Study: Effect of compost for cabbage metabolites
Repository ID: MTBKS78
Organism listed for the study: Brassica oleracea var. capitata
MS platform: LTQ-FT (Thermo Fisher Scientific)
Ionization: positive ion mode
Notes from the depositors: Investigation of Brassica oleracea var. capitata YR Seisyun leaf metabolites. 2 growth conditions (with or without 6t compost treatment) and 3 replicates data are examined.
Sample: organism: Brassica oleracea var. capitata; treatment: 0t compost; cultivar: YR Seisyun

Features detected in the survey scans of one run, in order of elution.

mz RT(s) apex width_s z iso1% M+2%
726.326 1667 8.6e3 46 - - -
540.939 1667 8.5e3 11 - - -
117.591 1667 6.7e3 56 - - -
810.453 1669 7.9e3 76 - - -
381.035 1671 2.9e4 25 - - -
223.502 1671 1.0e4 42 - - -
308.000 1674 1.5e4 85 - - -
189.018 1674 1.2e4 44 - - -
610.304 1676 9.3e3 26 - - -
405.459 1676 8.3e3 42 - - -
811.440 1676 5.9e3 20 - - -
241.074 1679 1.2e4 31 - - -
818.397 1681 8.0e3 16 - - -
611.263 1681 7.3e3 28 - - -
381.035 1683 3.1e4 28 - - -
541.281 1683 2.4e4 74 - - -
198.185 1683 1.4e4 18 - - -
633.255 1683 1.1e4 14 - - -
223.504 1683 8.9e3 37 - - -
551.331 1683 8.5e3 12 - - -
609.235 1683 6.3e3 21 - - -
249.206 1685 2.1e4 42 - - -
1495.801 1688 1.5e4 192 - - -
1123.612 1688 9.2e3 14 - - -
811.455 1688 8.4e3 24 - - -
117.591 1688 5.2e3 14 - - -
117.590 1690 1.0e4 40 - - -
1119.768 1690 7.4e3 16 - - -
188.019 1692 1.8e4 109 - - -
559.362 1692 1.0e4 30 - - -
235.173 1692 8.0e3 14 - - -
382.029 1697 2.3e4 18 - - -
224.185 1697 1.9e4 48 - - -
380.037 1697 1.6e4 23 - - -
308.000 1697 1.6e4 21 - - -
142.097 1697 9.1e3 18 - - -
304.646 1699 7.4e3 21 - - -
610.274 1702 1.9e4 18 - - -
199.029 1702 1.3e4 28 - - -
540.622 1702 8.3e3 28 - - -
